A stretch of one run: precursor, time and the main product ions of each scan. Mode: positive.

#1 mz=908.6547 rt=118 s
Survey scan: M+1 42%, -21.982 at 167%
123.974=23; 181.223=23; 184.078=339; 221.879=23; 227.228=23; 229.194=23; 246.286=23; 258.995=23; 276.843=23; 288.797=23; 290.203=23; 296.067=23; 300.367=23; 307.105=23; 382.888=23; 499.979=23; 501.831=23; 506.597=23; 507.217=23; 810.627=47; 890.576=35; 908.659=1000

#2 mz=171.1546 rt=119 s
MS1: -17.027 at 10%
42.039=183; 46.066=183; 48.996=91; 55.057=274; 56.056=91; 57.060=91; 58.068=1000; 59.052=91; 60.023=91; 72.044=457; 81.046=183; 82.067=183; 88.040=183; 96.083=183; 116.053=183; 117.065=183; 122.100=274; 125.085=183; 135.068=183; 143.065=183; 144.069=274; 154.132=183

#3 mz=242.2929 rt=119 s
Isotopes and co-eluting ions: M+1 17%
41.984=333; 43.054=667; 57.071=1000; 57.904=333; 58.061=333; 66.018=333; 70.072=333; 71.091=333; 74.061=333; 78.015=333; 85.105=667; 90.116=333; 98.868=333; 101.947=333; 111.043=333; 121.035=333; 124.100=333; 134.107=333; 134.988=333; 140.980=333; 149.077=333; 230.252=667

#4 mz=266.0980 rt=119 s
136.066=1000; 266.102=55

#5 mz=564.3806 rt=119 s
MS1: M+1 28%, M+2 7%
45.036=217; 87.049=87; 89.062=880; 133.091=1000; 136.064=130; 143.178=43; 145.116=43; 175.102=87; 177.115=657; 184.072=130; 221.153=87; 265.186=87; 309.202=130; 392.412=87; 397.263=87; 415.277=87; 459.305=87; 500.884=87; 512.946=87; 547.351=515; 550.090=87; 564.388=217

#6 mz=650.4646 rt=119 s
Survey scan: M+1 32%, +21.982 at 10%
86.098=44; 184.080=1000

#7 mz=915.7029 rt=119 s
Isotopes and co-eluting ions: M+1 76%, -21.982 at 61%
163.881=86; 184.072=284; 185.092=86; 220.134=43; 221.103=43; 227.893=43; 233.215=43; 252.828=43; 296.812=43; 302.940=43; 312.385=43; 333.062=43; 344.923=43; 345.406=43; 345.871=43; 360.996=43; 364.441=43; 474.289=86; 650.480=172; 830.619=129; 841.025=86; 915.709=1000

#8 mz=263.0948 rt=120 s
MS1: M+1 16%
86.008=743; 100.022=165; 117.062=55; 118.071=127; 130.066=291; 132.015=1000; 143.078=41; 144.085=71; 158.086=213; 173.035=51; 174.044=730; 176.058=94; 263.093=97

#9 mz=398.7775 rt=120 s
69.071=116; 71.077=174; 79.998=116; 84.002=116; 86.095=331; 89.061=174; 95.088=116; 99.048=116; 101.071=116; 111.052=174; 125.005=116; 127.831=116; 128.865=116; 129.060=116; 132.078=116; 134.929=116; 136.066=116; 293.193=1000; 296.303=306; 311.204=174; 319.203=289; 321.220=802

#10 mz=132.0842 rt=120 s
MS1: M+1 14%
41.985=214; 43.056=500; 43.918=214; 44.052=250; 45.037=214; 47.049=214; 48.031=214; 50.899=214; 56.051=214; 56.894=500; 58.063=214; 59.923=214; 62.929=750; 69.074=1000; 77.044=250; 78.005=250; 86.101=500; 91.059=250; 104.055=500; 105.034=250; 115.061=500; 117.059=250

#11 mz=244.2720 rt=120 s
41.039=130; 43.055=130; 55.056=831; 57.071=229; 67.055=448; 69.072=813; 71.087=182; 77.043=130; 79.055=512; 81.071=675; 83.088=1000; 86.064=130; 93.071=495; 95.088=640; 97.104=719; 107.088=482; 110.096=130; 111.084=284; 121.105=484; 130.068=311; 163.155=407; 180.180=846

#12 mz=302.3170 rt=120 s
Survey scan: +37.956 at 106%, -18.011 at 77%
55.053=400; 57.071=400; 60.045=1000; 67.055=400; 69.075=400; 70.067=400; 81.071=800; 83.088=400; 95.091=600; 97.104=400; 100.079=600; 107.090=400; 123.117=400; 124.117=400; 146.066=400; 163.160=400; 180.180=800; 203.182=400; 216.978=400; 240.277=400; 243.100=400; 284.305=600

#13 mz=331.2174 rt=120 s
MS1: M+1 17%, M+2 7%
44.053=66; 55.056=66; 81.071=131; 95.091=197; 97.012=131; 98.985=749; 107.088=262; 111.086=131; 132.011=66; 133.056=66; 135.120=131; 137.041=131; 151.059=131; 210.192=1000; 211.163=131; 225.141=131; 251.155=197; 268.185=837; 285.208=131; 286.197=328; 313.225=131; 314.188=262

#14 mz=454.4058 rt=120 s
85.031=1000; 108.868=91; 120.082=91; 140.871=91; 144.112=91; 153.113=91; 188.864=91; 210.188=182; 232.827=91; 233.905=91; 237.291=91; 251.148=91; 255.169=91; 259.137=91; 260.263=91; 268.176=91; 275.281=182; 282.285=91; 283.166=91; 286.199=91; 304.703=91; 395.332=182

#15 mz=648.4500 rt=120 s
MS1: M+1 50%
89.062=55; 184.079=1000; 631.359=55

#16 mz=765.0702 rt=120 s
93.072=60; 184.081=120; 339.298=90; 478.352=60; 479.352=60; 480.321=60; 623.523=376; 624.531=1000; 636.944=60; 648.462=120; 754.452=60; 765.070=150

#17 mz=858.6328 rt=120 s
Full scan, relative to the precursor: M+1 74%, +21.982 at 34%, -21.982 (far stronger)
163.956=35; 184.077=311; 185.089=35; 187.816=35; 190.992=35; 203.757=35; 230.920=35; 265.256=35; 279.167=35; 279.865=35; 317.786=35; 340.305=35; 623.523=192; 624.541=327; 760.614=70; 764.623=70; 765.058=70; 765.583=70; 799.584=70; 814.568=70; 828.643=70; 858.624=1000

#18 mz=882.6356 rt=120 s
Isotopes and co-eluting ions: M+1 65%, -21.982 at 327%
71.908=42; 162.973=42; 184.079=351; 186.173=42; 192.902=42; 198.107=42; 260.172=42; 262.057=42; 279.285=42; 281.077=42; 332.191=42; 368.883=42; 376.087=42; 397.738=42; 402.907=42; 427.265=42; 627.558=85; 781.570=85; 799.569=85; 858.628=275; 858.747=85; 882.624=1000

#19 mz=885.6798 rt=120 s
184.079=1000; 185.084=106; 787.640=71; 882.624=235

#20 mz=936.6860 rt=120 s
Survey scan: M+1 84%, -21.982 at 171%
182.897=28; 184.081=279; 186.227=56; 194.236=28; 195.829=28; 214.938=28; 215.746=28; 236.108=28; 251.803=28; 256.038=28; 256.923=28; 264.172=28; 266.230=28; 273.195=28; 281.985=28; 286.729=28; 291.909=28; 313.285=56; 339.308=28; 885.650=562; 918.696=56; 936.682=1000

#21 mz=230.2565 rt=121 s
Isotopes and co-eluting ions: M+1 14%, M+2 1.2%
41.046=68; 43.056=338; 43.904=68; 44.052=1000; 48.962=68; 51.932=68; 55.059=68; 57.071=694; 58.067=135; 61.086=68; 62.064=540; 70.914=68; 71.087=270; 85.106=135; 104.018=68; 110.032=68; 117.105=68; 130.052=68; 170.075=135; 212.251=384; 227.113=135; 230.254=677

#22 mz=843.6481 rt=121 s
41.039=154; 57.072=307; 58.069=154; 71.088=307; 86.877=154; 125.891=154; 171.029=154; 184.079=461; 185.149=154; 212.247=307; 214.900=154; 230.265=154; 268.733=307; 269.228=154; 302.025=154; 319.205=154; 375.654=154; 376.335=154; 379.874=154; 631.299=307; 702.592=1000; 784.574=307

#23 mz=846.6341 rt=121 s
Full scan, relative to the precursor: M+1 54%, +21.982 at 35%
53.895=85; 95.962=85; 103.919=85; 126.025=85; 153.819=85; 169.870=85; 178.792=85; 184.081=1000; 293.236=85; 304.988=85; 313.178=85; 329.718=85; 366.986=85; 370.286=85; 387.970=85; 408.716=85; 575.527=169; 702.577=254; 705.594=254; 726.525=169; 787.514=169; 843.642=339

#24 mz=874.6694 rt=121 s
109.146=164; 184.083=328; 190.885=164; 236.999=164; 292.001=164; 295.989=328; 305.356=164; 357.817=164; 397.086=164; 409.842=328; 426.176=164; 433.138=164; 465.827=164; 567.299=164; 597.437=164; 599.520=328; 649.318=164; 660.258=164; 751.722=328; 795.508=328; 815.527=492; 846.629=1000

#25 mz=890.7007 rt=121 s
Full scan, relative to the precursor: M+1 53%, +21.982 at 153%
170.849=19; 172.846=19; 184.077=363; 185.080=37; 198.779=19; 204.162=19; 227.866=19; 233.799=19; 254.841=19; 278.909=19; 288.971=19; 301.210=19; 333.863=19; 343.361=19; 351.856=19; 391.947=19; 396.324=19; 412.492=19; 489.705=37; 805.596=37; 874.705=37; 890.688=1000

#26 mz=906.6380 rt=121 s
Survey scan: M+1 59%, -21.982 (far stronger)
57.979=65; 82.966=65; 102.126=65; 142.123=65; 142.996=65; 184.076=194; 200.220=65; 212.116=65; 232.023=65; 264.851=65; 307.149=129; 326.023=65; 387.201=65; 390.035=65; 398.271=65; 404.855=65; 429.108=65; 444.934=65; 808.635=129; 847.561=129; 890.705=1000; 906.638=837

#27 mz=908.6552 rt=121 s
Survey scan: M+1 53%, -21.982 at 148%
73.005=18; 101.078=18; 120.034=18; 125.002=18; 162.963=18; 184.077=269; 215.928=36; 260.226=18; 312.783=18; 318.169=18; 325.389=18; 333.236=18; 337.034=18; 337.656=18; 427.474=18; 443.320=18; 448.451=18; 484.547=18; 518.402=36; 847.549=36; 906.647=73; 908.654=1000

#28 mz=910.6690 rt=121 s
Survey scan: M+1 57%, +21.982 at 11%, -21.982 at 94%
65.919=30; 123.911=15; 146.909=15; 184.083=272; 214.188=15; 262.064=15; 278.766=30; 299.143=15; 330.837=15; 351.005=15; 381.220=15; 382.824=15; 394.773=15; 445.148=15; 449.919=15; 450.277=15; 478.998=15; 494.844=15; 590.764=15; 630.837=15; 908.654=207; 910.676=1000

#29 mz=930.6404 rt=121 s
74.942=153; 125.869=153; 222.061=77; 226.079=77; 238.251=77; 241.936=77; 246.797=77; 260.192=77; 274.810=153; 276.244=77; 446.287=77; 448.067=77; 451.372=77; 460.751=77; 462.258=77; 463.754=77; 505.050=153; 722.390=153; 875.632=153; 910.671=865; 912.594=153; 930.627=1000

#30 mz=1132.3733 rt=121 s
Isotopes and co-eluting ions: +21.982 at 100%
171.202=333; 178.225=333; 187.957=333; 193.062=333; 199.020=333; 205.023=333; 220.923=333; 221.077=333; 223.857=333; 226.180=333; 228.925=333; 267.221=333; 327.293=333; 337.031=333; 346.389=333; 357.161=333; 359.731=333; 453.905=333; 456.210=333; 485.151=666; 780.604=1000; 997.746=666

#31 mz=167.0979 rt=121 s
54.035=105; 67.056=78; 81.047=1000; 94.067=129; 121.081=40; 122.076=255; 139.104=50; 150.062=101

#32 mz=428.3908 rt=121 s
54.036=200; 60.083=200; 65.038=200; 67.058=200; 74.103=200; 80.052=200; 81.049=1000; 85.033=1000; 95.063=200; 110.870=200; 111.059=200; 120.069=200; 121.080=200; 122.062=600; 123.089=200; 139.099=400; 150.059=400; 167.099=200; 175.167=200; 214.034=200; 369.315=400; 428.389=800

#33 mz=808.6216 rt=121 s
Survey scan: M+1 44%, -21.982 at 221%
184.079=416; 808.622=1000

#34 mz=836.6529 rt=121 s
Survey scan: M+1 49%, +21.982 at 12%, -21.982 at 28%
184.079=450; 808.622=305; 836.652=1000

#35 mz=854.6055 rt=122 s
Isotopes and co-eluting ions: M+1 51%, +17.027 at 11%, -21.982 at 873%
184.081=371; 795.528=51; 836.652=920; 854.596=1000

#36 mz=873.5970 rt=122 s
184.079=445; 195.196=89; 200.033=89; 233.230=89; 235.125=89; 237.211=89; 245.842=89; 245.946=89; 253.056=89; 259.117=89; 426.495=89; 429.259=89; 436.763=89; 444.940=89; 601.542=178; 732.567=178; 806.837=178; 811.474=178; 814.516=178; 828.416=178; 854.604=1000; 855.636=178

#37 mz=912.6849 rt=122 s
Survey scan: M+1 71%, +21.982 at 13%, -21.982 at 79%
86.099=15; 184.075=277; 262.061=15; 589.688=15; 827.518=15; 853.610=15; 873.666=15; 894.664=15; 912.682=1000

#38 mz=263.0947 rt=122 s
58.999=93; 86.007=591; 100.024=155; 115.059=62; 117.062=62; 118.068=124; 130.071=207; 132.014=1000; 143.082=62; 144.082=93; 158.087=267; 159.107=62; 173.046=62; 174.045=708; 176.061=93; 190.072=62; 263.093=62

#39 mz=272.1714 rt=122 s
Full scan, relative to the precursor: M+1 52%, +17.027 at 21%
58.065=250; 61.062=250; 70.067=1000; 75.030=500; 78.014=250; 79.055=250; 83.090=250; 86.012=250; 93.072=750; 99.052=250; 100.019=250; 107.089=250; 108.074=250; 112.969=250; 114.099=500; 114.848=500; 117.080=250; 121.103=500; 132.021=750; 174.047=1000; 204.094=500; 249.103=500

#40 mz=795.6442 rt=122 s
184.081=932; 185.082=157; 254.289=52; 266.294=105; 284.302=105; 296.083=52; 340.845=52; 343.931=105; 344.127=52; 366.184=52; 368.333=52; 380.433=52; 382.978=52; 383.267=52; 415.282=52; 453.453=52; 465.311=105; 653.586=157; 654.582=1000; 736.525=210; 745.588=105; 793.147=105

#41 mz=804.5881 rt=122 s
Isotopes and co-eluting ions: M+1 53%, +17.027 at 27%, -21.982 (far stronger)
184.079=459; 621.500=25; 654.596=42; 663.555=25; 745.507=68; 795.623=98; 804.579=1000

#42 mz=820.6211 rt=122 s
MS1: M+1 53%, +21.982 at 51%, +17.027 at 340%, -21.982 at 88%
184.083=1000; 663.569=51; 679.590=482; 745.480=76; 761.490=76; 804.595=836

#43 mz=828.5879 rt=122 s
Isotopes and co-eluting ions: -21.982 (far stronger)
63.974=18; 140.105=18; 145.859=18; 160.139=18; 184.079=180; 236.044=18; 292.185=18; 326.970=18; 342.793=18; 363.229=18; 375.681=18; 384.338=18; 396.086=18; 504.358=37; 645.520=37; 679.605=55; 687.560=37; 769.531=73; 785.472=37; 810.586=37; 820.603=223; 828.590=1000

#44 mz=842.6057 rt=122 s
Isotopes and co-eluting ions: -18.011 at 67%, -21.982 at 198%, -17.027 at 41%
104.111=94; 171.984=47; 184.079=236; 186.089=47; 195.766=47; 237.194=47; 307.153=47; 309.058=47; 330.300=142; 339.285=47; 357.052=47; 372.194=47; 407.316=47; 415.334=47; 427.503=47; 445.658=47; 701.571=1000; 768.498=94; 810.538=94; 824.610=94; 828.574=638; 842.605=784

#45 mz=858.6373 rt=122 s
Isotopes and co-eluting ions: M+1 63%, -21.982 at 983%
184.077=261; 185.164=19; 191.809=19; 198.901=19; 256.814=19; 262.064=19; 287.305=19; 292.337=19; 297.022=19; 298.108=19; 301.241=19; 303.289=19; 304.016=19; 315.722=19; 392.801=19; 432.144=19; 435.085=19; 760.606=38; 799.572=57; 840.603=38; 850.653=124; 858.635=1000

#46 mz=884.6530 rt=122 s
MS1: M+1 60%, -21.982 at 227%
184.077=322; 858.640=77; 884.662=1000

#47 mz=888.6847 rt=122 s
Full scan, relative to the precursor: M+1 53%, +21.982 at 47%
184.079=525; 825.579=26; 884.658=394; 885.925=26; 888.684=1000

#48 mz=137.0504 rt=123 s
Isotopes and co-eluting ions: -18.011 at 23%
41.058=135; 42.996=135; 43.944=135; 46.036=135; 48.069=135; 51.988=135; 52.978=135; 53.083=135; 53.999=135; 55.992=135; 56.977=135; 65.039=157; 68.033=157; 78.049=157; 81.062=157; 92.023=315; 93.037=157; 94.068=629; 95.046=315; 110.039=315; 119.044=157; 120.044=1000

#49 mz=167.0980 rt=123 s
54.035=40; 67.057=48; 81.047=1000; 94.067=132; 122.075=183; 139.100=47; 150.064=54

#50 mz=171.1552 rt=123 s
41.042=50; 42.036=250; 43.058=100; 55.055=200; 58.068=1000; 59.049=100; 72.044=100; 73.076=100; 79.051=100; 80.053=100; 81.044=626; 93.053=50; 94.074=100; 95.059=100; 96.084=100; 98.035=50; 105.031=50; 108.084=100; 112.073=100; 122.075=200; 135.069=100; 143.066=100

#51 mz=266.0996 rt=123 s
100.078=55; 136.067=1000

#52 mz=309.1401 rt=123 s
54.914=174; 59.061=174; 70.047=174; 76.039=174; 79.883=174; 82.066=174; 83.081=174; 85.016=174; 87.030=174; 91.057=697; 100.045=174; 102.044=349; 111.130=174; 117.041=174; 122.078=349; 123.978=174; 128.058=872; 130.053=174; 136.066=349; 174.062=1000; 184.089=349; 263.129=349

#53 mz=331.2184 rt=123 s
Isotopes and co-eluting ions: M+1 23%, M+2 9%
67.059=57; 76.021=57; 81.071=57; 83.088=57; 95.091=86; 97.016=115; 98.986=235; 101.047=86; 116.056=115; 131.089=86; 132.013=86; 137.046=298; 191.147=115; 210.192=1000; 234.194=86; 240.185=86; 251.159=163; 268.182=637; 285.210=86; 286.194=192; 314.186=174; 331.217=86

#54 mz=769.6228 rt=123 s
184.081=379; 185.080=91; 210.192=45; 268.185=68; 286.199=45; 314.206=45; 331.307=45; 341.309=45; 446.076=45; 586.522=45; 626.551=68; 627.565=91; 628.561=1000; 709.495=45; 710.480=146

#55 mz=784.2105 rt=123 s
184.081=1000

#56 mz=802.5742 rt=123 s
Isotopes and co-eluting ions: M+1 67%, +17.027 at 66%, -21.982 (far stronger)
184.077=257; 784.609=1000

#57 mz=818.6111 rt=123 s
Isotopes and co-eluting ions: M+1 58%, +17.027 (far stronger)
184.081=580; 677.583=212; 743.494=46; 800.633=46; 802.591=199; 803.092=46; 818.607=1000

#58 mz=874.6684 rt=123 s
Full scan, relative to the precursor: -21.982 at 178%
184.079=199; 860.650=1000

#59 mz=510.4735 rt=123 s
57.062=200; 60.081=200; 84.913=200; 85.032=1000; 151.171=200; 153.039=200; 207.171=200; 212.208=200; 214.085=200; 283.190=200; 376.354=171; 376.853=171; 377.418=171; 377.707=171; 378.992=171; 381.335=171; 381.706=171; 451.399=400; 458.984=200; 466.160=200; 470.457=200; 476.224=200

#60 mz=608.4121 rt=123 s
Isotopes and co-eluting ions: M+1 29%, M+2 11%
45.031=137; 85.034=137; 87.042=137; 89.066=205; 131.066=68; 133.087=1000; 134.827=68; 146.173=68; 175.098=137; 177.124=273; 184.089=137; 196.900=68; 219.130=137; 221.152=137; 265.155=68; 270.755=68; 274.158=68; 301.027=137; 353.230=273; 510.477=662; 591.389=342; 608.413=273

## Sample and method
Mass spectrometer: ABI Sciex 6600 TripleTOF
This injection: run type: pooled QC; sample source: MCF-7 cell; material: Breast cancer cells; treatment: quality control; chromatography: Reversed phase; ACQUITY UPLC BEH Amide (100 x 2.1mm,1.7um)
Study: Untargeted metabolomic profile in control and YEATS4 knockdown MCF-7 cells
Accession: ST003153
